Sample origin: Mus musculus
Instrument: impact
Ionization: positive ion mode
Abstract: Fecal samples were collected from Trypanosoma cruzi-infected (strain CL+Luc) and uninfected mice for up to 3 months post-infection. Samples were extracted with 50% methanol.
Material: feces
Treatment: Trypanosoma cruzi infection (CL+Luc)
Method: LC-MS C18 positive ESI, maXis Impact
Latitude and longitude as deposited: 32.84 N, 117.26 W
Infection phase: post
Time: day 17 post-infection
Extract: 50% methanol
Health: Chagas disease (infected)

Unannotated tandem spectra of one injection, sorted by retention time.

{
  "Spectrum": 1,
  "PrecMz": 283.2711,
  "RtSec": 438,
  "mz_array": [135.1214, 121.1061, 93.0753, 83.0912, 107.0906, 149.1370, 95.0908, 97.1067, 97.0701, 81.0754, 69.0763, 109.1065, 139.1164, 163.1518, 111.0852, 79.0601, 125.1011, 153.1314, 177.1681, 111.1217, 123.1218, 247.2454, 91.0601, 67.0612, 167.1476, 85.1065, 191.1838, 71.0909],
  "intensity_array": [100, 88, 82, 76, 74, 74, 72, 69, 57, 53, 50, 48, 41, 37, 37, 34, 31, 26, 24, 21, 18, 17, 16, 15, 14, 13, 13, 12]
}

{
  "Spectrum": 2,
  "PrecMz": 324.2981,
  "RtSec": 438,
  "mz_array": [306.2824, 95.0908, 81.0758, 109.1061, 307.2691, 93.0756, 107.0908, 133.1059, 67.0606, 147.1216, 119.0905, 123.1218, 79.0605, 186.2261, 121.1057, 105.0755, 91.0598, 263.2400, 135.1215, 161.1376, 149.1372, 83.0914, 62.0676, 69.0764, 137.1377, 245.2298, 163.1522, 175.1521],
  "intensity_array": [100, 99, 73, 58, 38, 31, 25, 24, 23, 22, 22, 22, 21, 21, 19, 19, 18, 17, 17, 16, 15, 15, 12, 12, 12, 11, 10, 10]
}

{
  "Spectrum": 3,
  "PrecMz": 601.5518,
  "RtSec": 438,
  "mz_array": [283.2664, 265.2558, 247.2456, 284.2691, 266.2600, 149.1369, 167.1472, 139.1161, 153.1317, 181.1629, 163.1521, 248.2485, 195.1779, 135.1216, 199.1730, 125.1012, 157.1271, 185.1575, 171.1424, 177.1677, 209.1938, 213.1887, 129.0952, 191.1834, 121.1056, 85.1073, 143.1113, 227.2044],
  "intensity_array": [100, 78, 47, 20, 17, 14, 13, 13, 13, 11, 10, 10, 10, 9, 9, 9, 9, 8, 8, 8, 7, 7, 7, 7, 6, 6, 6, 6]
}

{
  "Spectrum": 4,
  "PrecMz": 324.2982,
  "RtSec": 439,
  "mz_array": [95.0911, 81.0759, 306.2823, 186.2260, 109.1062, 93.0755, 67.0608, 133.1063, 307.2677, 91.0598, 107.0906, 79.0605, 105.0749, 119.0906, 123.1217, 62.0673, 121.1062, 83.0915, 147.1215, 161.1373, 135.1214, 69.0763, 149.1369, 98.0657, 263.2415, 137.1375, 175.1527, 163.1530],
  "intensity_array": [100, 83, 74, 72, 51, 31, 28, 25, 23, 23, 22, 22, 19, 19, 19, 17, 16, 15, 14, 14, 14, 12, 10, 10, 9, 8, 8, 8]
}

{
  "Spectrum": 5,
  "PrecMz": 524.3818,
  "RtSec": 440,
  "mz_array": [184.0774, 104.1122, 185.0811, 341.3081, 125.0042, 86.1021, 506.3624],
  "intensity_array": [100, 21, 7, 6, 5, 5, 4]
}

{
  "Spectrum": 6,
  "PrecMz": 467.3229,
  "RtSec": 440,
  "mz_array": [465.3042, 317.2460, 318.2512, 194.1318, 315.2329, 149.1028, 187.1497, 109.1040],
  "intensity_array": [100, 88, 27, 25, 14, 12, 10, 9]
}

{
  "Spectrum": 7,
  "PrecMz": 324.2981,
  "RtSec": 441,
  "mz_array": [186.2258, 95.0909, 81.0755, 306.2825, 109.1065, 184.2107, 67.0609, 93.0753, 187.2289, 91.0598, 307.2679, 105.0747, 133.1056, 79.0602, 107.0903, 62.0667, 147.1211, 119.0900, 123.1218, 121.1058, 135.1218, 161.1369, 83.0915],
  "intensity_array": [100, 28, 23, 21, 15, 10, 10, 9, 7, 7, 6, 6, 6, 6, 6, 5, 5, 5, 5, 5, 5, 4, 4]
}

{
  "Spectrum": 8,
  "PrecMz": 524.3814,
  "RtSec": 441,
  "mz_array": [184.0773, 104.1122, 341.3075, 185.0807, 506.3637, 125.0049, 86.1023],
  "intensity_array": [100, 25, 7, 6, 5, 5, 5]
}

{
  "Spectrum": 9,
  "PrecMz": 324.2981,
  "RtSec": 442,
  "mz_array": [186.2258, 306.2822, 95.0907, 81.0754, 109.1061, 184.2104, 187.2298, 79.0606, 107.0910, 133.1059],
  "intensity_array": [100, 15, 14, 11, 10, 9, 6, 5, 4, 4]
}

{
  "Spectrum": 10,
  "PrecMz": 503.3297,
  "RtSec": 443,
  "mz_array": [467.3097, 467.8129, 131.0751, 500.3781, 468.3142, 501.3571, 461.2599, 501.3149, 201.1025, 447.2981, 177.0589, 443.2581, 165.0960],
  "intensity_array": [100, 68, 33, 29, 26, 23, 19, 11, 10, 9, 8, 8, 7]
}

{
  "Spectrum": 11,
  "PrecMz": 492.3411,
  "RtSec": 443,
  "mz_array": [131.0749, 155.0143, 327.1802, 449.3077, 165.0990, 184.0761, 403.2314, 151.0845, 189.1680],
  "intensity_array": [100, 55, 23, 23, 22, 21, 19, 16, 15]
}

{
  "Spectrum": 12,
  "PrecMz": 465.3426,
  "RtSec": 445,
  "mz_array": [294.3188, 312.3293, 295.3212, 165.0952, 136.0811, 155.0146, 151.0807, 463.2809, 105.0756, 427.3634, 165.0610, 147.1240, 123.0481, 381.2868, 448.3275, 175.1517, 166.1000, 313.3299, 392.2979, 191.1097, 317.2489, 140.0745, 152.0823, 189.1306],
  "intensity_array": [100, 17, 17, 12, 9, 8, 7, 7, 6, 6, 5, 5, 5, 5, 5, 4, 4, 4, 4, 4, 4, 4, 4, 4]
}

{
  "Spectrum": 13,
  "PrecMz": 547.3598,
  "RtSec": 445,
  "mz_array": [184.0774, 104.1122, 487.2846, 125.0032, 86.1022, 488.2908, 341.3091, 491.2875, 375.2116, 185.0816, 175.1388, 146.9865],
  "intensity_array": [100, 39, 30, 8, 8, 7, 6, 6, 5, 5, 5, 4]
}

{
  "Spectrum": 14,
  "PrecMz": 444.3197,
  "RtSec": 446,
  "mz_array": [136.0801, 151.0800, 165.0955, 165.0585, 123.0488, 182.0851, 149.1003, 147.0493, 95.0910, 133.1059, 137.0832, 189.1315, 191.1110, 135.1235, 175.1175, 109.1081, 107.0899, 119.0903, 203.1816, 444.3179, 152.0837, 161.1385, 205.1239, 120.0869, 123.0868, 119.0525, 189.0943, 243.2151],
  "intensity_array": [100, 59, 54, 49, 46, 42, 23, 18, 16, 13, 12, 12, 12, 11, 11, 8, 8, 8, 8, 8, 7, 7, 7, 6, 5, 5, 5, 5]
}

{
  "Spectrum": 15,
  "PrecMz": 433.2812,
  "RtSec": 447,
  "mz_array": [113.0051, 169.0295, 135.1221, 137.0652, 165.0933, 151.0788, 123.0489, 121.1056, 95.0911, 106.0679, 145.1041, 430.3261, 413.3410, 191.1103, 119.0904, 133.1051, 166.0989, 107.0920, 137.1011, 120.0892, 123.1227, 147.1174, 243.2152],
  "intensity_array": [100, 70, 26, 22, 22, 18, 15, 15, 14, 9, 9, 9, 8, 7, 7, 7, 7, 6, 5, 5, 5, 5, 5]
}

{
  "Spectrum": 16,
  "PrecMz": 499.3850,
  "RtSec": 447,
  "mz_array": [499.3778, 497.3571, 496.3127, 413.2986, 496.8405, 131.0757, 467.3127, 483.3485, 313.1925, 184.0761, 411.3330, 337.2766],
  "intensity_array": [100, 66, 34, 11, 8, 7, 7, 6, 5, 5, 5, 5]
}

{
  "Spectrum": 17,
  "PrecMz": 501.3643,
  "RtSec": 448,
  "mz_array": [501.3573, 499.3778, 498.3593, 467.3117, 131.0727, 165.0961, 467.8085, 147.1210, 413.3100, 117.0962],
  "intensity_array": [100, 30, 3, 3, 3, 3, 2, 2, 2, 2]
}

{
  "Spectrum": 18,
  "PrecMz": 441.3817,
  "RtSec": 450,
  "mz_array": [203.1837, 163.1522, 135.1220, 161.1372, 175.1520, 121.1055, 215.1839, 109.1053, 189.1686, 147.1211, 423.3647, 229.2000, 149.1373, 201.1685, 133.1061, 95.0907, 219.1785, 107.0901, 151.0804, 123.1222, 247.2099, 217.1998, 119.0900, 93.0747, 145.1054, 159.1203, 177.1686, 173.1366],
  "intensity_array": [100, 86, 85, 72, 66, 61, 60, 59, 57, 54, 52, 50, 47, 45, 44, 44, 40, 39, 32, 31, 31, 30, 29, 29, 26, 25, 24, 24]
}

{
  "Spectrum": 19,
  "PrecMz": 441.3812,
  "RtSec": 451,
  "mz_array": [163.1519, 203.1844, 161.1366, 135.1210, 175.1523, 95.0908, 121.1058, 229.1999, 147.1212, 109.1068, 149.1373, 107.0910, 133.1055, 119.0906, 215.1827, 173.1368, 201.1683, 189.1677, 423.3647, 159.1214, 247.2099, 187.1528, 221.1950, 191.1826, 123.1218, 177.1681, 111.0863, 145.1059],
  "intensity_array": [100, 86, 81, 78, 78, 77, 65, 64, 55, 54, 53, 47, 46, 46, 45, 45, 44, 43, 43, 42, 37, 36, 34, 32, 30, 28, 27, 27]
}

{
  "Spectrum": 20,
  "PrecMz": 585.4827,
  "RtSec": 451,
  "mz_array": [279.2345, 583.3586, 261.2262, 280.2372, 297.2455, 583.8594, 109.1056, 95.0920, 131.0754, 135.1208, 253.2195, 147.1221, 121.1053, 123.1210, 81.0755, 217.1999, 547.8503, 161.1378, 547.3482, 165.1317, 111.1217, 177.1294, 567.4680, 243.2139, 235.2109, 133.1072, 149.1365, 107.0912],
  "intensity_array": [100, 32, 30, 28, 25, 21, 17, 15, 13, 13, 12, 12, 11, 11, 9, 9, 9, 8, 8, 8, 7, 7, 7, 7, 6, 6, 6, 6]
}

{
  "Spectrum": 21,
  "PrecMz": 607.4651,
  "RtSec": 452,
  "mz_array": [607.4573, 165.0955, 337.2372, 605.3722, 338.2409, 306.0787, 166.0982, 117.0962, 151.0791, 605.8669, 177.1313, 263.1743, 293.2136, 163.0791, 569.3632, 207.1092, 321.2431, 103.0459, 288.0670, 169.0651, 604.3990, 121.0727, 256.0969, 205.1249, 244.0994, 131.0748, 95.0926, 89.0668],
  "intensity_array": [100, 40, 26, 11, 9, 6, 5, 5, 4, 4, 4, 3, 3, 3, 3, 3, 2, 2, 2, 2, 2, 2, 2, 2, 2, 2, 2, 2]
}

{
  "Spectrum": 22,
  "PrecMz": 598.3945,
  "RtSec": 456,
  "mz_array": [595.4542, 596.4568, 311.2210, 596.3358, 117.0959, 462.2704, 175.1392, 595.3879, 569.3829, 87.0504, 419.2293, 535.3071, 103.0445, 477.2646, 569.8733, 361.1834, 562.8809, 255.1627, 403.3539, 371.2432, 147.0508, 337.2612, 241.1981, 313.1945, 101.0993, 563.3751, 593.3501, 208.0707],
  "intensity_array": [100, 46, 25, 20, 18, 17, 15, 14, 14, 12, 11, 10, 10, 10, 9, 9, 8, 7, 7, 7, 7, 6, 6, 6, 6, 6, 6, 5]
}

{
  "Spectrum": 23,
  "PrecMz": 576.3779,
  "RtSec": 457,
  "mz_array": [276.0685, 253.2221, 433.2437, 117.0951, 235.2110, 217.2003, 184.0779, 375.1983, 115.0808, 175.1361, 547.3654, 108.0905, 121.1054, 491.2809, 99.0853, 87.0499, 549.3246, 434.2444, 389.2537, 540.3654, 157.1087, 226.0883, 492.2867, 104.1156, 487.3256, 233.1766, 103.0432, 573.3624],
  "intensity_array": [100, 96, 91, 87, 71, 65, 64, 63, 62, 56, 53, 45, 45, 42, 40, 38, 37, 36, 34, 32, 32, 31, 31, 30, 29, 29, 28, 28]
}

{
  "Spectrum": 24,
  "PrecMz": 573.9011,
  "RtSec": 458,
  "mz_array": [117.0968, 433.2394, 235.2081, 217.1997, 103.0441, 253.2188, 276.0678, 313.2779, 570.3809, 547.8666, 109.1068, 491.2809, 99.0863, 313.1990, 175.1369, 333.2377, 115.0809, 375.2042],
  "intensity_array": [100, 90, 64, 62, 53, 51, 51, 46, 46, 44, 41, 40, 37, 37, 36, 29, 29, 28]
}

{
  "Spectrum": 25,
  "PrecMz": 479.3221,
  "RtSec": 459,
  "mz_array": [479.3149, 395.2586, 187.0394, 327.1949, 341.3081, 165.0947, 396.2562, 315.2329, 135.1222, 306.2803, 177.0227, 109.1053, 123.0499, 187.1507],
  "intensity_array": [100, 16, 4, 4, 4, 4, 3, 3, 3, 2, 2, 2, 2, 1]
}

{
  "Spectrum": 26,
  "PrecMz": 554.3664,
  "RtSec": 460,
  "mz_array": [313.2762, 145.0906, 175.1378, 525.3593, 525.8539, 117.0981, 447.2561, 505.2975, 371.2499, 99.0853, 314.2802, 551.3979, 526.3629, 389.2189],
  "intensity_array": [100, 93, 26, 25, 20, 18, 15, 12, 11, 10, 10, 9, 9, 8]
}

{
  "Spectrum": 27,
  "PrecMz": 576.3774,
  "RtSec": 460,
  "mz_array": [265.0509, 313.2751, 433.2403, 547.8731, 269.2483, 270.2577, 314.2785, 247.0364, 131.0721, 145.0902, 219.2147, 103.0435, 573.3736, 235.2075, 175.1380, 219.1273],
  "intensity_array": [100, 98, 86, 73, 70, 68, 68, 66, 66, 64, 59, 50, 50, 46, 46, 46]
}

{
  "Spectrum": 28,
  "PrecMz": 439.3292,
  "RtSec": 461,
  "mz_array": [165.0948, 123.0482, 119.0907, 147.1211, 109.1065, 135.1199, 121.1063, 205.1273, 133.1080, 145.1058, 203.1851, 161.1375, 95.0910, 123.1219, 189.1674, 175.1528, 131.0894, 107.0910, 93.0773, 231.1415, 149.1348, 81.0761, 163.0771, 177.0953, 201.1677, 204.1885, 203.1100, 419.3567],
  "intensity_array": [100, 34, 33, 33, 28, 25, 23, 22, 16, 16, 16, 15, 14, 12, 12, 11, 11, 9, 9, 9, 8, 8, 8, 8, 8, 7, 7, 7]
}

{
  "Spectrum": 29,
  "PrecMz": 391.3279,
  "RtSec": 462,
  "mz_array": [123.0492, 163.0793, 149.0635, 137.0640, 124.0533, 97.1067, 373.3131, 83.0893, 151.0804, 150.0668, 109.1070, 147.1221, 389.2515],
  "intensity_array": [100, 49, 29, 18, 8, 8, 7, 6, 6, 6, 5, 5, 5]
}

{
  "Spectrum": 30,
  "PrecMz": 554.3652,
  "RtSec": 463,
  "mz_array": [554.3572, 313.2790, 145.0912, 525.3563, 389.2205, 117.0965, 517.2882, 117.0603, 314.2810, 447.2587, 184.0775, 519.3098, 123.1226, 525.8500, 233.1779, 505.3103],
  "intensity_array": [100, 12, 11, 5, 4, 3, 3, 3, 3, 3, 2, 2, 2, 2, 2, 2]
}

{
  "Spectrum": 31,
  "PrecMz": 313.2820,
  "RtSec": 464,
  "mz_array": [95.0907, 109.1064, 81.0758, 121.1062, 133.1056, 135.1216, 107.0909, 147.1209, 83.0918, 93.0753, 97.1065, 149.1371, 119.0905, 161.1376, 123.1213, 163.1532, 105.0748, 69.0764, 79.0601, 97.0704, 91.0599, 175.1519, 189.1671, 263.2398, 67.0611, 137.1017, 245.2307, 111.0846],
  "intensity_array": [100, 69, 58, 54, 49, 48, 44, 43, 41, 37, 36, 34, 34, 31, 25, 24, 24, 23, 22, 21, 18, 15, 15, 14, 14, 14, 13, 11]
}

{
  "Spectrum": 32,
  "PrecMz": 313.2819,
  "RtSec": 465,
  "mz_array": [95.0910, 81.0758, 109.1062, 121.1060, 133.1059, 83.0912, 107.0905, 93.0752, 135.1212, 97.1066, 119.0905, 147.1210, 149.1375, 123.1215, 161.1374, 105.0746, 69.0761, 91.0598, 97.0698, 79.0604, 175.1527, 163.1518, 67.0600, 111.0856, 189.1678, 245.2307, 263.2394, 137.1366],
  "intensity_array": [100, 62, 57, 50, 42, 40, 39, 39, 39, 33, 33, 32, 29, 28, 24, 22, 21, 20, 19, 19, 17, 17, 16, 14, 13, 12, 12, 11]
}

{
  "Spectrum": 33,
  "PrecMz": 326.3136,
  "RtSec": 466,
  "mz_array": [308.2971, 309.2824, 95.0906, 121.1056, 135.1215, 326.3092, 109.1057, 97.1062, 93.0753, 83.0915, 81.0767, 107.0907, 69.0762, 149.1357, 310.2877, 79.0612, 265.2553, 123.1217, 111.1211, 247.2450, 62.0678, 97.0704, 67.0602, 98.0654, 163.1524, 136.1243, 91.0601, 122.1091],
  "intensity_array": [100, 61, 36, 35, 34, 22, 22, 21, 20, 20, 15, 15, 14, 14, 12, 11, 10, 8, 8, 8, 8, 7, 6, 6, 5, 5, 5, 4]
}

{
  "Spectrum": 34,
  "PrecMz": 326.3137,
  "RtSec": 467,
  "mz_array": [308.2970, 309.2831, 135.1210, 95.0913, 83.0919, 121.1061, 81.0754, 93.0752, 107.0914, 109.1059, 62.0676, 97.1068, 69.0768, 79.0600, 149.1365, 310.2841, 111.1212, 247.2458, 97.0709, 123.1213, 265.2558, 67.0627, 98.0657, 163.1524, 186.2235, 70.0805, 122.1095, 136.1239],
  "intensity_array": [100, 72, 42, 40, 38, 34, 31, 30, 28, 24, 20, 20, 18, 17, 14, 11, 9, 8, 8, 7, 6, 6, 5, 5, 5, 5, 5, 4]
}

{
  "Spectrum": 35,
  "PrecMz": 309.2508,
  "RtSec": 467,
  "mz_array": [179.1470, 151.1167, 95.0903, 93.0753, 121.1060, 81.0767, 91.0597, 107.0905, 133.1062, 135.1209, 109.1050, 119.0916, 161.1372, 277.2209, 149.1379, 79.0597, 105.0753, 163.1171, 97.0699, 107.0541, 153.1341, 83.0553, 95.0550, 71.0927, 109.0705, 83.0890, 147.1220, 163.1543],
  "intensity_array": [100, 80, 41, 36, 35, 35, 33, 33, 28, 28, 27, 27, 27, 26, 22, 17, 17, 17, 16, 14, 13, 13, 13, 11, 10, 10, 9, 9]
}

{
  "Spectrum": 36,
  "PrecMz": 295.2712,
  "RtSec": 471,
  "mz_array": [95.0903, 109.1064, 133.1060, 81.0754, 147.1208, 119.0901, 107.0904, 105.0751, 245.2300, 83.0912, 93.0750, 161.1363, 175.1523, 149.1372, 135.1210, 97.1062, 121.1050, 263.2390, 123.1203, 79.0602, 91.0584, 137.1001, 189.1677, 69.0761, 151.1158, 163.1514, 165.1332, 137.1382],
  "intensity_array": [100, 91, 70, 69, 58, 56, 51, 50, 48, 47, 42, 40, 36, 34, 34, 32, 32, 27, 26, 20, 20, 18, 16, 16, 15, 14, 13, 13]
}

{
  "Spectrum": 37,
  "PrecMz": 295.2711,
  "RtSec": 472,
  "mz_array": [95.0910, 109.1064, 133.1061, 81.0757, 119.0909, 93.0754, 161.1371, 147.1217, 107.0903, 123.1216, 121.1060, 105.0749, 135.1214, 97.1061, 245.2303, 175.1532, 83.0913, 149.1371, 91.0596, 79.0597, 137.1008, 163.1516, 69.0760, 189.1691, 151.1161, 97.0707, 263.2408, 67.0599],
  "intensity_array": [100, 79, 69, 66, 50, 49, 46, 40, 39, 39, 36, 34, 33, 32, 31, 27, 26, 25, 24, 18, 18, 17, 16, 15, 15, 14, 13, 13]
}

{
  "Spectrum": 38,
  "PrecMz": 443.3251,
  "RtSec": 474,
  "mz_array": [151.0799, 191.1111, 205.1273, 152.0831, 149.1000, 177.0964, 149.1370, 123.0870, 123.1217, 109.1069, 135.1214, 163.0798],
  "intensity_array": [100, 34, 18, 10, 9, 6, 5, 5, 4, 4, 4, 4]
}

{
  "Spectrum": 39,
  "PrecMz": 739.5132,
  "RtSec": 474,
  "mz_array": [459.3610, 263.1424, 120.0860, 86.1024, 116.0755, 460.3626, 233.1690, 737.4867, 346.2767, 737.9902, 364.2872, 477.3694, 261.1632, 264.1448, 121.0887, 478.3748, 336.2934, 624.4357, 117.0954, 461.3675, 347.2794, 87.1060, 365.2949, 376.2235],
  "intensity_array": [100, 96, 59, 56, 46, 33, 27, 26, 18, 17, 16, 14, 13, 13, 8, 7, 6, 6, 5, 5, 5, 5, 4, 4]
}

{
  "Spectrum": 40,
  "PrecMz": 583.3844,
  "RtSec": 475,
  "mz_array": [583.3773, 339.2930, 117.0966, 554.3803, 554.8724, 145.0914, 389.2214, 175.1362, 563.3406, 131.0761, 340.2964, 447.2694, 505.3051, 117.0586, 301.1577, 99.0856, 331.1905, 506.3044, 115.0800, 157.1075, 371.2060],
  "intensity_array": [100, 5, 4, 4, 4, 4, 3, 3, 2, 2, 2, 2, 2, 2, 1, 1, 1, 1, 1, 1, 1]
}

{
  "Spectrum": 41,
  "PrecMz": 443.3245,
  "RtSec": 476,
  "mz_array": [151.0804, 191.1104, 205.1256, 165.0969, 177.0933, 149.0989, 192.1151, 121.1060, 133.1064, 206.1333, 135.1206, 123.1223, 152.0826, 151.1146, 147.1210, 145.1047],
  "intensity_array": [100, 43, 35, 14, 8, 7, 6, 6, 6, 6, 5, 5, 5, 5, 4, 4]
}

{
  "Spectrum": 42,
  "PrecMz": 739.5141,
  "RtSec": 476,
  "mz_array": [737.4888, 737.9899, 263.1416, 459.3615, 86.1022, 120.0860, 116.0760, 460.3631, 346.2778, 117.0969, 233.1699, 175.1357, 264.1469, 364.2862, 261.1638, 477.3702],
  "intensity_array": [100, 82, 45, 35, 28, 22, 16, 12, 11, 10, 9, 8, 7, 6, 5, 5]
}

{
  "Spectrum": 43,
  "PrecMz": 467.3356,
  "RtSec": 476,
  "mz_array": [188.0749, 159.0960, 146.0638, 189.0774, 205.1066, 160.0996, 176.0773, 132.0865, 294.3191, 465.2992],
  "intensity_array": [100, 34, 23, 15, 11, 10, 7, 6, 6, 5]
}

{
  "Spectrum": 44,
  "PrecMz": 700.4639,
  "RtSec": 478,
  "mz_array": [175.1376, 117.0962, 233.1777, 565.3202, 449.2364, 313.2021, 99.0865, 681.4062, 389.2534, 177.1165, 186.1273, 333.1590, 391.1887, 507.2833, 671.4490, 157.1255, 133.0903, 447.2979, 101.1020, 158.0795, 371.2409, 108.0926, 157.1057, 679.4578, 115.0802, 623.3694, 331.2127, 87.0513],
  "intensity_array": [100, 84, 38, 37, 34, 33, 29, 28, 28, 27, 26, 25, 24, 24, 24, 22, 22, 21, 21, 21, 21, 20, 19, 18, 17, 16, 15, 14]
}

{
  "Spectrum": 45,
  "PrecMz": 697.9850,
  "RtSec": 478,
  "mz_array": [117.0954, 175.1387, 694.4679, 694.9656, 186.1288, 233.1800, 157.1280, 391.1954, 389.2518, 133.0901, 157.1067, 695.4939, 108.0925, 623.3710, 313.2037, 507.2788, 681.3941, 333.1535, 449.2350, 565.3210, 99.0852, 103.0463, 349.2555, 255.1550, 291.2209, 115.0792, 177.1060, 176.1399],
  "intensity_array": [100, 73, 59, 50, 39, 34, 33, 31, 30, 27, 26, 25, 23, 23, 21, 19, 19, 19, 18, 17, 15, 14, 14, 14, 14, 13, 13, 12]
}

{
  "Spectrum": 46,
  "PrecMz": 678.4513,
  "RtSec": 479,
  "mz_array": [117.0967, 175.1375, 649.4359, 87.0501, 233.1760, 103.0445, 99.0857, 157.1274, 637.3789, 157.1098, 463.2570, 579.3300, 675.4465, 389.2520, 405.2148, 447.2890, 81.0397, 429.2820, 215.1540, 186.1316, 313.1996, 445.2845, 521.2946, 131.0754, 649.9404, 163.1017, 115.0811, 676.4511],
  "intensity_array": [100, 62, 49, 46, 46, 44, 41, 40, 39, 35, 33, 33, 33, 31, 30, 30, 29, 29, 25, 23, 23, 22, 21, 19, 19, 18, 18, 17]
}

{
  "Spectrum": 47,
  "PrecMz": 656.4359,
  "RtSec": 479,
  "mz_array": [117.0962, 175.1373, 535.3114, 651.3965, 477.2720, 87.0494, 389.2545, 233.1811, 103.0419, 419.2222, 627.4235, 593.3601, 628.4254, 255.1619, 176.1429, 313.1944, 108.0914, 653.3967, 186.1286, 371.2465, 81.0379, 361.1899, 172.0949, 447.2908, 291.2190, 115.0807, 331.2097, 429.2837],
  "intensity_array": [100, 56, 33, 28, 27, 25, 24, 23, 20, 20, 18, 18, 18, 17, 17, 16, 15, 15, 15, 14, 14, 14, 13, 13, 13, 12, 12, 12]
}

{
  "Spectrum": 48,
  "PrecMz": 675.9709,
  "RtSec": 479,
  "mz_array": [117.0963, 672.4543, 175.1375, 99.0862, 115.0787, 672.9501, 233.1839, 637.3778, 313.1977, 157.1070, 157.1266, 521.2975, 108.0918, 405.2115, 673.4579, 103.0451, 505.3326, 649.4366, 579.3371, 463.2516, 447.2928, 186.1296, 389.2590, 673.3927, 649.9245, 234.1800, 674.3948, 429.2899],
  "intensity_array": [100, 93, 88, 68, 58, 48, 34, 33, 33, 30, 30, 30, 27, 27, 27, 24, 24, 23, 23, 22, 22, 22, 22, 20, 19, 18, 18, 16]
}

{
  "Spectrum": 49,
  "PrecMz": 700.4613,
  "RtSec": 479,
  "mz_array": [117.0956, 175.1385, 373.2119, 233.1777, 389.2522, 157.1284, 623.3557, 177.1205, 371.2446, 103.0437, 99.0862, 176.1418, 186.1284, 133.0889, 671.4456, 313.2003, 331.2173, 447.2948, 682.4022, 305.1643, 144.0840, 157.1098],
  "intensity_array": [100, 95, 66, 57, 55, 49, 49, 46, 40, 38, 37, 37, 36, 33, 31, 30, 30, 28, 27, 26, 24, 24]
}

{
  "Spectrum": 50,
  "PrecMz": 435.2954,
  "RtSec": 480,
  "mz_array": [169.0307, 113.0051, 95.0914, 170.0324, 109.1076, 131.0166, 81.0747],
  "intensity_array": [100, 93, 11, 8, 6, 5, 5]
}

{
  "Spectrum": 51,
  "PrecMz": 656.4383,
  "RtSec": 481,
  "mz_array": [117.0967, 103.0437, 175.1371, 477.2661, 233.1814, 389.2497, 419.2314, 535.3104, 651.3991, 593.3485, 361.1874, 115.0801, 331.2115, 255.1605, 627.9219, 147.0687, 627.4181, 108.0914, 505.3362, 371.2426, 654.4026, 313.1960, 157.1279, 205.1122, 594.3472, 99.0851, 447.2915, 343.1717],
  "intensity_array": [100, 74, 72, 66, 65, 59, 57, 52, 49, 45, 43, 41, 40, 39, 31, 31, 31, 28, 25, 24, 24, 23, 22, 21, 21, 20, 19, 19]
}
